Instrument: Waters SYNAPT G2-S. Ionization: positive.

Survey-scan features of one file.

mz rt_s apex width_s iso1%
115.956 81 2.2e2 3 -
279.092 81 3.4e2 3 -
437.473 81 3.3e2 1 -
133.926 81 2.1e2 2 -
195.030 82 2.2e2 5 -
144.992 82 2.4e2 1 -
411.518 82 3.5e2 1 75
136.061 82 2.1e2 2 -
105.000 82 4.7e2 3 -
232.978 83 2.2e2 2 -
279.089 83 3.4e2 1 -
194.115 83 2.3e2 2 -
396.544 84 2.4e2 1 -
137.986 85 4.7e2 3 -
171.148 86 2.3e2 1 -
126.970 86 2.1e2 2 -
279.092 86 3.5e2 2 -
115.956 86 2.4e2 2 -
156.137 86 2.5e2 1 -
136.061 86 2.5e2 1 -
411.019 87 3.6e2 2 -
437.470 87 3.7e2 1 -
104.007 87 2.4e2 1 -
428.034 88 2.2e2 4 -
235.988 89 2.1e2 1 -
217.103 90 4.4e2 2 -
136.061 90 2.7e2 2 -
277.032 90 2.9e2 2 -
173.076 90 2.4e2 2 -
126.969 90 2.4e2 1 -
128.106 90 3.3e2 1 -
104.008 90 2.5e2 1 -
428.028 90 2.2e2 1 -
189.042 90 3.6e2 2 -
279.089 91 2.8e2 1 -
428.034 92 3.5e2 1 -
170.096 92 2.2e2 4 -
115.956 92 2.2e2 1 -
410.019 92 2.2e2 3 -
141.957 92 3.0e2 7 -
104.008 94 2.4e2 5 -
102.012 94 2.2e2 3 -
437.470 94 2.5e2 2 -
133.927 95 2.3e2 3 -
214.916 95 2.3e2 1 -
97.968 95 4.3e2 2 -
131.929 96 4.5e2 7 -
102.012 96 2.7e2 1 -
410.022 97 2.4e2 3 -
171.147 97 2.1e2 1 -
130.065 98 2.4e2 2 -
194.115 99 2.5e2 1 -
126.971 99 2.3e2 3 -
104.008 100 2.6e2 2 -
72.937 100 2.8e2 1 -
136.061 100 2.3e2 3 -
396.539 102 3.1e2 3 -
102.013 102 2.4e2 1 -
131.929 103 4.5e2 7 -
133.926 103 2.1e2 1 -
279.092 104 2.9e2 2 -
411.520 104 2.6e2 4 -
126.971 104 2.2e2 2 -
125.985 104 3.3e2 4 -
431.559 104 2.1e2 2 -
194.115 105 2.4e2 3 -
216.981 108 3.4e2 3 -
410.024 108 3.0e2 2 -
104.007 110 3.2e2 1 -
396.539 110 3.2e2 1 -
437.476 110 3.0e2 1 66
437.469 111 4.3e2 1 -
437.970 112 2.6e2 1 -
411.516 113 2.9e2 1 -
104.008 113 2.4e2 2 -
279.091 113 2.4e2 4 -
428.032 114 2.2e2 2 -
136.062 114 2.1e2 1 -
133.926 114 2.4e2 1 -
411.512 115 2.5e2 1 -
437.468 116 2.9e2 1 39
115.956 116 2.2e2 1 -
136.060 117 2.4e2 2 -
125.985 117 2.6e2 1 -
428.031 117 2.5e2 1 -
126.971 118 2.9e2 3 -
214.915 118 2.4e2 6 -
428.031 120 2.7e2 1 -
141.957 121 3.2e2 2 -
125.987 121 2.8e2 1 -
171.148 121 2.6e2 1 -
396.537 121 3.0e2 1 -
279.091 121 2.5e2 1 -
428.035 121 2.4e2 1 -
136.062 122 2.5e2 1 -
437.471 122 3.4e2 1 -
411.014 123 4.5e2 2 67
115.956 124 2.2e2 3 -
411.516 124 2.4e2 3 -
437.468 125 2.5e2 2 -
104.008 126 2.9e2 1 -
396.537 126 2.2e2 2 34
141.957 127 2.8e2 2 -
214.916 128 2.9e2 1 -
410.020 128 3.2e2 2 -
115.957 128 2.1e2 2 -
137.986 128 4.7e2 3 -
428.032 129 3.1e2 2 -
437.470 130 3.4e2 3 -
125.985 130 2.7e2 2 -
279.090 130 2.6e2 1 -
437.471 133 2.7e2 1 -
126.970 134 2.7e2 1 -
279.090 134 4.2e2 1 -
411.516 134 2.1e2 2 -
821.023 135 2.8e2 1 -
396.539 136 3.0e2 1 -
125.985 137 2.9e2 3 -
136.061 138 2.3e2 1 -
319.951 138 2.9e2 1 -
104.008 138 2.5e2 1 -
410.021 138 2.4e2 2 -
411.516 139 3.3e2 2 47
279.091 139 3.0e2 4 21
133.927 139 2.5e2 2 -
214.915 140 2.4e2 3 -
437.468 141 2.4e2 1 -
115.956 142 2.5e2 1 -
104.009 143 2.3e2 1 -
141.957 143 3.3e2 1 -
411.518 144 2.3e2 1 -
97.968 144 3.7e2 1 -
126.021 146 2.7e2 5 -
396.536 146 2.1e2 1 -
115.956 146 2.8e2 1 -
411.513 146 2.1e2 3 -
163.966 146 2.6e2 1 -
214.914 146 2.5e2 3 -
141.956 147 2.5e2 1 -
270.037 147 3.0e2 4 -
171.148 147 2.2e2 1 -
248.053 147 2.6e2 4 -
411.518 148 2.5e2 6 68
437.469 149 3.3e2 1 26
126.021 149 3.1e2 1 -
102.012 150 2.3e2 1 -
214.916 150 2.5e2 1 -
396.538 150 2.5e2 2 50
126.971 150 2.4e2 1 -
141.958 150 3.2e2 1 -
437.475 150 2.8e2 1 -
428.031 151 2.9e2 3 -
821.024 151 2.7e2 1 -
136.060 151 2.4e2 4 -
97.968 152 4.9e2 2 -
437.471 153 3.4e2 2 -
131.928 153 4.2e2 5 -
133.926 153 2.3e2 2 -
125.985 154 2.9e2 2 -
126.970 154 2.5e2 1 -
171.147 154 2.2e2 1 -
411.517 155 2.5e2 2 -
396.536 155 2.5e2 1 -
437.974 155 2.2e2 2 -
102.013 155 2.2e2 2 -
104.008 156 2.9e2 3 -
137.986 156 3.7e2 4 -
131.930 156 4.0e2 1 -
141.959 157 2.5e2 1 -
214.916 160 2.4e2 2 -
102.012 160 2.2e2 1 -
113.963 161 4.3e2 1 -
437.472 161 3.0e2 1 -
115.957 162 2.2e2 2 -
117.955 162 2.2e2 1 -
113.963 162 4.8e2 4 -
437.472 162 3.0e2 1 -
214.915 162 3.1e2 2 -
410.019 162 2.1e2 2 -
279.090 163 2.9e2 2 -
137.988 164 2.9e2 2 -
214.918 164 2.3e2 1 -
125.985 164 2.3e2 3 -
115.956 164 3.2e2 1 -
136.061 165 2.2e2 1 -
411.517 166 2.8e2 3 -
171.146 166 2.2e2 1 -
171.148 167 2.5e2 2 -
396.538 168 2.1e2 3 -
411.010 169 3.3e2 2 -
136.061 169 2.1e2 2 -
437.472 169 3.0e2 2 42
141.957 170 2.9e2 5 -
214.914 170 2.3e2 4 -
821.017 170 2.3e2 1 -
279.093 172 2.3e2 3 -
104.008 173 2.7e2 1 -
115.956 173 3.2e2 1 -
126.971 173 2.3e2 1 -
410.020 173 2.1e2 1 -
